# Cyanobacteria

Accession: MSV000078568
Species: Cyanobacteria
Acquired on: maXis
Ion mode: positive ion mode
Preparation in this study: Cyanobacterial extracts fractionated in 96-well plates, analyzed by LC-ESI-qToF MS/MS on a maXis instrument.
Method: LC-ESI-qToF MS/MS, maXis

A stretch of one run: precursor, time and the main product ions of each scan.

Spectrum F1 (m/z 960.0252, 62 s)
strong (>30%): 181.009 293.161 294.877 371.266 479.106 513.770 549.075 647.658 724.410 804.612 825.959 829.176 859.411 880.694 882.780 904.667 922.005 957.984

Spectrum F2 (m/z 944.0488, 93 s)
strong (>30%): 619.707 719.779 748.914 763.954 841.831

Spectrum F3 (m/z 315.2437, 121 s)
strong (>30%): 123.116 125.134 150.062 157.999 161.061 162.971 179.790 179.969 210.114 212.112 221.150 225.119 235.205 237.144 238.018 239.120 240.985 243.101 249.039 249.922 257.977 266.250 271.258 291.928 295.201 297.239 313.166 313.205

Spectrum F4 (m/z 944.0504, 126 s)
strong (>30%): 207.102 253.144 289.177 395.475 400.242 448.708 490.269 522.153 574.792 656.265 656.821 669.664 709.882 823.101 826.994 844.685 860.823 941.004

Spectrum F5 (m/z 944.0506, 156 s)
strong (>30%): 410.088 558.948 671.199 712.818 761.794 791.188 829.606 940.974

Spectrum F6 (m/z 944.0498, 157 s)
strong (>30%): 136.008 223.090 289.174 309.113 352.917 372.878 388.897 433.164 451.499 480.100 520.004 630.034 665.248 730.727 790.869 790.931 846.972 864.944 895.086

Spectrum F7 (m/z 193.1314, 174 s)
strong (>30%): 95.048 105.071 107.086 128.096 134.095 134.976 135.114 141.067 145.042 145.099 149.026 149.967 150.036 150.126 150.949 150.966 159.120 165.125 167.002 173.063 173.989 174.149 181.044 182.119 183.033 183.073 186.939 190.995

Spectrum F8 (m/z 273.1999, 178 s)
strong (>30%): 193.119 194.121
medium (5-30%): 95.085 111.081 121.098 123.043 129.028 134.862 142.078 145.097 147.084 152.058 156.045 156.079 165.125 171.097 180.998 181.057 195.101 199.108 211.102 211.988 215.131 226.099 235.135 257.122 271.149 271.174

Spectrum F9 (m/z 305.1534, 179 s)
strong (>30%): 95.084 109.100 119.052 123.114 135.114 153.095 159.115 165.122 167.079 173.098 175.146 179.142 191.078 193.158 205.000 209.189 215.099 225.112 231.163 233.112 243.210 247.061 247.127 257.118 257.217 289.184 303.151 303.201

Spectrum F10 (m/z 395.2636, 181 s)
strong (>30%): 179.029 237.073 279.119 319.219 351.143 363.176 367.140 393.185 393.219
medium (5-30%): 125.096 177.124 186.102 197.141 221.111 223.136 225.096 231.139 235.141 249.938 250.127 265.138 267.123 290.177 322.162 337.185 359.218 377.194 377.227

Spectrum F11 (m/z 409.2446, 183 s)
strong (>30%): 365.194 391.211 407.198
medium (5-30%): 131.096 151.077 159.082 161.054 177.094 189.092 193.050 193.085 195.079 204.072 223.091 223.135 249.108 259.141 263.115 269.154 279.166 318.192 320.222 329.171 331.199 331.257 349.192 357.176 394.158

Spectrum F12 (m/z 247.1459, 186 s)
strong (>30%): 109.099 159.082 161.093 163.111 181.129 221.154 245.111
medium (5-30%): 108.081 109.064 123.041 128.063 131.091 133.097 139.106 143.086 151.078 154.977 171.074 175.056 185.139 200.021 201.146 204.089 205.165 219.131 225.074 227.115 229.120

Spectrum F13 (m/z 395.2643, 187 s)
strong (>30%): 393.224
medium (5-30%): 91.059 95.047 105.067 107.090 121.065 139.082 139.113 144.090 157.063 157.100 181.097 200.069 201.128 203.075 224.105 242.175 255.092 258.972 281.132 303.229 305.138 310.104 335.153 358.208 362.234 375.218 393.313

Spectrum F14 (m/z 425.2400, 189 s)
strong (>30%): 139.039 155.101 159.117 203.102 223.131 237.068 245.118 247.131 249.152 323.180 359.150 361.189 379.167 381.187 423.199
medium (5-30%): 109.099 128.879 165.086 181.081 184.041 248.137 249.110 294.150 303.163 317.660 319.199 347.150 349.199

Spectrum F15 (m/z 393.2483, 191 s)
strong (>30%): 149.024 391.206
medium (5-30%): 117.009 119.087 165.071 179.036 181.127 189.089 189.130 193.083 194.055 203.107 211.098 212.075 213.174 217.101 221.120 223.135 235.133 245.079 247.130 255.067 263.115 268.150 334.088 347.190 361.182 378.229

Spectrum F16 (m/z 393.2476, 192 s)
strong (>30%): 391.208
medium (5-30%): 81.009 97.066 123.044 125.093 149.023 161.058 163.113 171.083 173.136 177.097 181.052 189.133 203.107 207.138 214.160 215.082 223.123 237.129 247.127 259.134 261.112 261.144 269.103 275.130 353.111 375.214 377.231

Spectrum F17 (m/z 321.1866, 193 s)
strong (>30%): 121.100 135.081 140.982 149.028 153.090 154.970 157.099 165.115 175.077 177.097 182.130 185.123 186.042 217.124 219.187 241.126 242.076 243.136 259.132 275.198 277.338 278.108 279.128 299.052 305.178 309.106 319.129 319.153

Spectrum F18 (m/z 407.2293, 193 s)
strong (>30%): 203.106 223.129 335.180 337.235 363.178 365.190
medium (5-30%): 135.116 147.120 162.068 165.128 221.078 223.093 227.120 236.134 239.131 240.170 249.144 269.151 319.218 321.166 327.145 333.169 334.174 345.160 378.196 391.210 393.230 399.207

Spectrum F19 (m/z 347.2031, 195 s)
strong (>30%): 263.158 279.090 303.157 345.165 345.238
medium (5-30%): 109.064 123.127 124.121 133.065 149.100 149.137 159.077 195.107 198.134 199.116 202.970 203.106 204.109 205.092 205.116 210.137 281.123 283.085 301.133 303.201 304.089 311.104 332.230

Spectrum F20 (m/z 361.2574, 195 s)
strong (>30%): 181.121
medium (5-30%): 107.085 119.087 128.060 131.085 149.092 159.089 163.111 173.016 173.058 182.125 184.082 195.126 199.074 203.103 207.134 221.113 231.130 237.115 241.123 251.176 257.111 271.166 271.192 299.167 319.150 344.189 359.140

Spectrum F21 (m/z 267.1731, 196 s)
strong (>30%): 107.045 125.056 159.118 177.125 179.144 203.140 231.131 265.140
medium (5-30%): 100.999 115.048 135.119 150.031 157.089 175.148 177.065 177.090 181.119 185.112 188.048 190.078 194.125 207.036 221.153 224.129 230.081 234.092 239.100 249.147

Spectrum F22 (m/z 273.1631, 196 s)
strong (>30%): 121.104 203.101 207.100 225.112 227.130 271.189
medium (5-30%): 62.032 107.084 119.083 123.079 124.119 157.103 160.990 167.102 171.079 173.092 189.091 189.141 191.081 209.094 209.115 217.123 230.127 248.132 253.143 255.086 259.109 271.078

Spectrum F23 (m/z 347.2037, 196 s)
strong (>30%): 111.049 121.023 137.094 137.131 152.029 163.004 167.043 170.076 171.126 187.107 189.080 189.102 191.103 194.052 203.104 205.119 228.118 230.133 233.110 243.104 252.176 267.147 289.898 289.997 313.227 345.162 345.193 345.239

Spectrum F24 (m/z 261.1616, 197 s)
strong (>30%): 181.120 203.104
medium (5-30%): 109.064 128.945 132.969 133.098 135.117 157.045 164.109 165.130 169.099 171.110 172.070 177.097 178.073 179.113 180.065 182.121 194.124 197.062 199.130 210.123 215.181 218.104 227.167 241.138 242.097 259.171

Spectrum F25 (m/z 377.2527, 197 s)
strong (>30%): 123.046 135.083 139.138 157.103 163.112 197.105 207.139 217.047 223.084 233.110 233.158 239.048 245.122 247.127 252.119 265.056 265.108 273.083 281.263 291.099 317.163 319.229 329.179 337.203 339.264 357.213 375.173 375.212

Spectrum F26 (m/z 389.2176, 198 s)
strong (>30%): 133.101 161.093 291.196 319.224 337.237
medium (5-30%): 107.089 109.067 145.099 147.084 155.107 165.126 177.127 189.127 195.135 199.106 199.137 201.151 203.101 219.136 241.177 245.122 247.111 248.163 279.196 323.120 338.239 344.149 387.180

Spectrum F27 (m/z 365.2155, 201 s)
strong (>30%): 207.098 319.151
medium (5-30%): 135.041 145.104 147.079 149.054 151.074 195.098 205.083 206.087 208.103 221.111 235.131 247.126 260.139 261.145 289.142 301.137 302.145 303.162 316.191 320.153 321.164 322.176 331.188 333.199 363.179
weak (<5%): 205.119

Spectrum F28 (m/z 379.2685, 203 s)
strong (>30%): 377.228
medium (5-30%): 106.983 109.060 125.096 135.079 137.057 147.082 151.110 165.004 179.097 185.128 187.099 199.111 203.114 207.028 209.114 232.973 233.126 251.008 280.222 285.181 286.185 299.131 301.130 348.211 359.219 361.152 362.237

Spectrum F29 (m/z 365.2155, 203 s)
strong (>30%): 207.099 319.151 331.190 347.180
medium (5-30%): 133.097 134.986 135.039 151.074 166.128 195.095 206.140 208.105 221.111 233.084 233.123 235.128 247.131 261.171 263.124 301.135 303.155 320.155 321.170 332.188 349.201 356.838 363.168 363.219

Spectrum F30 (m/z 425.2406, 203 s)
strong (>30%): 137.096 152.041 165.128 172.109 180.105 207.068 209.077 214.102 218.089 223.128 226.045 236.137 237.076 247.142 265.137 269.138 277.145 278.151 319.148 345.154 345.202 379.167 393.392 408.186 423.146 423.186 423.232 423.266

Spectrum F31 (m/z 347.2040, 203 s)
strong (>30%): 111.053 116.055 127.049 144.920 145.100 147.117 165.055 169.011 174.072 187.075 193.087 196.095 201.095 207.096 214.029 217.119 230.100 247.174 260.142 275.155 289.093 301.133 302.145 317.168 324.133 328.212 345.168 345.240

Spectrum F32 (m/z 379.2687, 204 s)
strong (>30%): 377.231
medium (5-30%): 94.041 134.068 143.052 143.071 149.095 169.102 183.116 199.082 203.138 206.009 219.112 225.128 233.165 247.124 249.150 279.124 297.143 303.157 317.057 333.182 334.130 349.232 351.147 359.180 361.238 376.225 377.186

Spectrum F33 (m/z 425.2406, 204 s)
strong (>30%): 95.011 145.070 161.063 164.075 165.089 194.135 201.136 203.106 223.132 227.079 237.070 245.075 248.101 249.111 277.148 305.134 307.151 312.910 320.147 339.165 349.169 366.195 379.168 379.203 380.177 382.153 407.206 423.271

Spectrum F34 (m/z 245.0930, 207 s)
strong (>30%): 203.102
medium (5-30%): 109.102 124.117 125.098 131.066 149.057 154.963 155.039 162.017 165.058 168.035 171.082 179.091 183.105 186.015 193.102 197.032 200.089 204.110 217.126 221.095 222.113 225.132 226.083 226.105 231.076 243.101 243.139

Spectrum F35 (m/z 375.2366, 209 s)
strong (>30%): 93.069 123.118 151.105 155.092 162.103 190.133 191.078 205.122 205.158 207.132 210.103 211.142 230.133 233.119 243.171 253.141 275.210 277.150 283.174 293.171 320.254 322.255 326.153 336.101 373.198
medium (5-30%): 149.096 232.108 241.191

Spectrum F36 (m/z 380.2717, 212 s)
strong (>30%): 119.085 120.088 121.100 165.086 173.095 174.133 176.111 179.105 191.136 197.133 198.106 203.106 205.085 206.058 212.077 221.150 223.133 233.162 254.124 287.113 288.126 292.159 315.230 331.226 361.200 361.242 377.229 378.224

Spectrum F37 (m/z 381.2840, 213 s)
strong (>30%): 181.086 379.212 379.245
medium (5-30%): 94.072 123.114 148.084 160.045 183.068 191.141 197.085 207.082 211.113 219.092 245.163 247.136 254.095 277.176 291.153 303.187 305.169 312.168 313.121 317.207 319.144 333.210 343.215 349.861 378.225

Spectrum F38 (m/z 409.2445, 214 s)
strong (>30%): 143.084 221.077 223.126 237.110 306.142 333.168 334.173 363.176 364.186 389.195 407.203
medium (5-30%): 149.029 149.096 165.129 193.082 210.126 219.100 233.114 249.143 265.150 312.108 331.142 346.144 351.174 373.196 375.211 391.216 394.228

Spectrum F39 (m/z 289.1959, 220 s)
strong (>30%): 123.112 133.099 140.105 140.144 141.133 144.101 153.053 158.116 165.068 169.103 173.068 179.107 183.078 191.146 201.137 205.093 207.158 208.088 210.107 212.152 215.142 229.162 248.155 261.140 265.112 273.216 274.122 287.314

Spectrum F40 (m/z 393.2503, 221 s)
strong (>30%): 205.082 207.099 223.129 249.145 309.166 347.182 349.196 375.216 391.151 391.208
medium (5-30%): 165.054 167.034 206.091 234.160 235.131 236.140 247.127 248.136 279.158 291.154 292.164 302.184 305.170 306.178 331.225 348.183 376.224 377.229

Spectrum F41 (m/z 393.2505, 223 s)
strong (>30%): 205.083 309.167 347.182 349.197 391.153 391.208
medium (5-30%): 167.066 203.100 206.087 207.099 234.158 235.132 236.133 249.147 263.164 277.175 291.149 292.165 305.170 306.170 315.193 319.186 331.220 348.186 350.198 375.215 376.217 377.224

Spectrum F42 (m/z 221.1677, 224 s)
strong (>30%): 151.076
medium (5-30%): 72.042 108.997 112.051 113.961 119.084 122.072 123.081 130.972 131.084 133.097 134.957 149.016 150.097 152.080 159.086 161.131 162.976 165.088 179.136 184.073 185.138 189.099 194.162 201.128 203.143 205.016 219.092

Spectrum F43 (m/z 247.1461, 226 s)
strong (>30%): 51.902 93.071 99.042 107.053 109.020 135.113 137.056 144.065 152.060 154.047 159.119 164.115 181.128 186.071 187.112 191.033 193.115 195.073 202.111 203.111 204.151 211.063 213.086 214.046 225.997 228.011 245.100 245.154

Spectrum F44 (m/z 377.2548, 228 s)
strong (>30%): 375.213
medium (5-30%): 134.108 147.119 149.100 153.053 158.114 160.123 169.101 175.184 182.118 211.062 215.139 218.029 235.136 251.199 258.161 265.147 277.078 295.169 304.125 311.678 313.185 333.164 347.169 357.205 357.671 359.227 375.142

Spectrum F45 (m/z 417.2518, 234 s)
strong (>30%): 105.075 133.101 149.100 164.118 205.073 207.001 218.123 219.093 221.109 237.143 239.144 243.131 251.115 285.150 291.123 293.135 296.950 318.694 331.149 333.167 351.163 355.226 370.145 371.179 372.207 374.191 403.237 415.208

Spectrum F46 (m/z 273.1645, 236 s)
strong (>30%): 93.069 107.086 135.081 137.094 137.114 139.117 142.082 145.100 151.065 155.093 159.122 161.100 175.109 177.128 187.107 188.090 191.145 197.130 213.166 214.168 215.141 217.125 231.174 255.175 263.137 271.082 271.130 271.217

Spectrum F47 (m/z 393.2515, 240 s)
strong (>30%): 205.084 303.129 305.172 347.185 391.207
medium (5-30%): 50.070 121.067 136.049 138.984 167.036 171.062 171.083 174.029 180.149 194.941 199.113 219.106 233.111 235.127 245.112 253.057 286.118 291.149 345.165 358.208 359.214 374.190 391.156

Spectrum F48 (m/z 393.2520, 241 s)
strong (>30%): 205.083 305.172 331.221 347.182 348.186 391.207
medium (5-30%): 133.101 149.020 161.062 206.087 219.100 224.124 241.127 249.153 250.148 253.117 259.176 274.127 283.173 291.154 303.115 333.059 333.204 335.223 374.217 375.208 376.218 377.227

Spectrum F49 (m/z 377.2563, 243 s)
strong (>30%): 375.214
medium (5-30%): 105.068 112.082 125.131 134.106 142.079 157.963 165.069 167.103 177.127 181.128 182.098 191.101 212.987 221.119 226.061 228.080 233.113 237.111 265.197 279.192 287.192 288.170 297.179 313.101 329.253 332.223 333.058

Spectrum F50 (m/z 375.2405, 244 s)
strong (>30%): 109.063 110.038 139.115 159.088 163.077 173.982 177.090 193.077 195.147 199.131 200.904 201.125 208.107 209.114 209.896 215.982 219.070 229.113 237.154 261.145 267.047 287.158 288.168 295.120 297.087 329.175 366.218 373.197

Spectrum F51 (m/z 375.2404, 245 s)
strong (>30%): 109.067 138.064 151.077 151.110 177.093 194.097 219.097 223.132 233.110 257.047 268.151 269.136 283.102 288.168 292.201 297.082 318.178 319.232 329.174 335.051 343.217 354.905 357.204 373.194
medium (5-30%): 202.968 223.168 271.162 275.135
